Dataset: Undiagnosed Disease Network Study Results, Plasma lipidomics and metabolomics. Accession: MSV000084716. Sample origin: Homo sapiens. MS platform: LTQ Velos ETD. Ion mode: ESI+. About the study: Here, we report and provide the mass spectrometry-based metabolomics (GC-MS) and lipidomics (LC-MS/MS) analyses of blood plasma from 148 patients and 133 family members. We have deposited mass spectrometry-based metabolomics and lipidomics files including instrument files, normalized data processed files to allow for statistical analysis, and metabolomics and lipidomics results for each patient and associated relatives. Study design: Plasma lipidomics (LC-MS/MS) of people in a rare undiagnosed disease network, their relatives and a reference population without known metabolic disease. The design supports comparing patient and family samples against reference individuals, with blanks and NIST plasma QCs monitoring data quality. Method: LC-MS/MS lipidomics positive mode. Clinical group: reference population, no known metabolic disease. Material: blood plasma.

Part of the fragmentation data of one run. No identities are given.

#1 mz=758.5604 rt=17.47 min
184.0712 100%
185.0400 20%
186.0387 7%
698.5641 4%
699.5667 5%

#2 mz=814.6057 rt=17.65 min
502.3968 5%
627.5330 6%
628.5646 8%
629.5768 45%
673.5119 19%
754.5781 4%
755.6672 8%
756.5980 100%
796.6950 4%
797.5606 4%

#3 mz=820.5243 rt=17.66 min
162.9560 100%
184.0738 7%
319.1948 5%
542.2938 3%
599.5046 18%
637.4628 4%
761.4516 49%
820.5202 19%

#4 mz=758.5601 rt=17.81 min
184.0970 100%
185.0596 22%
186.0414 6%

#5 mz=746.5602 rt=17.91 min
184.0901 100%
185.0720 23%
186.0445 5%
621.6207 4%
622.5718 7%

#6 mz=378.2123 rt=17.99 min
96.9953 31%
99.0313 42%
101.0046 23%
111.1124 14%
113.1247 25%
115.1281 31%
123.1140 16%
141.0569 21%
157.1608 33%
248.2174 23%
318.2444 32%
343.1677 25%
360.2745 100%
361.1836 78%

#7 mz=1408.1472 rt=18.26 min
703.7484 86%
704.6190 100%
705.5557 20%
717.6486 3%
718.6565 4%
886.7743 56%
887.7031 77%
888.6467 20%

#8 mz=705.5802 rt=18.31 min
125.0000 3%
184.0735 100%
185.0771 26%
186.0778 11%

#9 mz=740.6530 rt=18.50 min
184.0330 100%
185.0622 21%
186.0727 7%
599.5880 9%
710.8517 12%
721.6752 5%
722.7350 12%

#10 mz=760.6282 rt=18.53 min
146.9821 10%
184.0738 10%
577.5639 100%
578.5681 4%
701.5571 49%
760.6310 4%

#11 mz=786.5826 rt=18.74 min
124.9999 4%
184.0736 100%
185.0772 39%
186.0779 36%
187.0813 7%
623.5030 3%
645.4862 10%

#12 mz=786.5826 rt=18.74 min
184.0660 100%
185.0615 38%
186.0352 34%
187.0462 6%
645.5734 35%
663.6469 4%
743.5377 44%

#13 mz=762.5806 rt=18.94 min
124.9997 4%
184.0736 100%
185.0771 43%
186.0779 47%
187.0814 11%

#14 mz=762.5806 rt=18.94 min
184.0664 100%
185.0519 48%
186.0608 55%
187.0637 11%

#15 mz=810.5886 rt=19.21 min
184.0560 100%
185.0237 16%
626.5892 4%
749.6456 7%
750.6077 35%
751.6177 4%

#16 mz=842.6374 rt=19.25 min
102.0685 4%
146.9820 33%
149.1616 5%
184.0734 94%
192.8769 6%
226.8214 6%
258.0184 5%
362.6532 6%
637.5153 19%
659.5014 100%
777.9186 6%
783.4857 13%
812.1750 6%

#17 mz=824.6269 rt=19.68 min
641.5790 4%
764.7559 17%
765.5920 100%
766.7512 27%

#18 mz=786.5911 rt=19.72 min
184.0972 100%
185.0680 17%
743.5402 9%

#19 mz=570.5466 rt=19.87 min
225.1930 51%
254.2894 17%
272.3245 100%
311.3664 7%
328.4081 21%
496.5425 14%
514.5547 5%
552.4909 9%
553.4650 38%

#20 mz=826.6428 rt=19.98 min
184.1134 4%
462.4456 16%
464.4212 10%
641.7071 8%
643.6071 9%
767.3815 100%
768.6536 45%
780.3318 5%
781.9389 4%
791.6522 5%
794.8024 7%
796.7367 6%
808.7208 15%
809.6583 7%

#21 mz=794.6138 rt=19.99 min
184.0887 86%
611.5550 17%
734.9255 9%
735.5941 100%
736.5162 11%

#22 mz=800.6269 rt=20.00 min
184.0252 100%
185.0320 22%
186.0956 6%
440.3724 6%
464.3999 16%
465.4846 5%
490.3666 13%
585.5933 5%
676.6065 8%
741.5790 26%
742.5856 67%
770.2737 5%
771.2869 34%
782.7287 5%

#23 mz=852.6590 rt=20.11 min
478.3368 19%
490.4749 19%
669.5797 17%
711.6297 14%
734.7582 12%
735.7092 58%
792.9497 38%
793.6366 100%
794.7169 92%
816.7840 13%
817.6736 20%
832.6491 24%
834.7382 26%
835.6225 23%

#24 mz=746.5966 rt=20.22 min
184.0780 72%
185.0824 17%
186.0899 4%
386.2299 6%
481.2711 3%
605.5574 15%
623.5447 8%
703.5356 100%

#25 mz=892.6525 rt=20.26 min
760.6555 23%
761.6226 100%
833.7769 9%
834.6398 58%
874.7192 7%

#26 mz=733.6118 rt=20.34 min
184.0736 100%
185.0772 24%
186.0779 11%

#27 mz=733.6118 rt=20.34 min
184.0734 100%
185.0223 27%
186.0500 11%
715.6699 18%

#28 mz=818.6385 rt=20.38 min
184.0663 20%
676.8570 4%
677.6130 5%
759.6448 23%
760.6634 100%
761.2673 4%
782.7846 3%

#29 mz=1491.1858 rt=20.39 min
731.6705 50%
745.6885 3%
760.6458 69%
774.6888 8%
943.7228 100%

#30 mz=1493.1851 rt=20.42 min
731.7095 30%
732.7277 50%
733.7126 26%
760.6814 36%
761.6666 72%
762.6871 39%
774.7390 6%
775.7474 9%
776.7968 7%
943.7673 51%
944.7662 100%
945.7562 75%
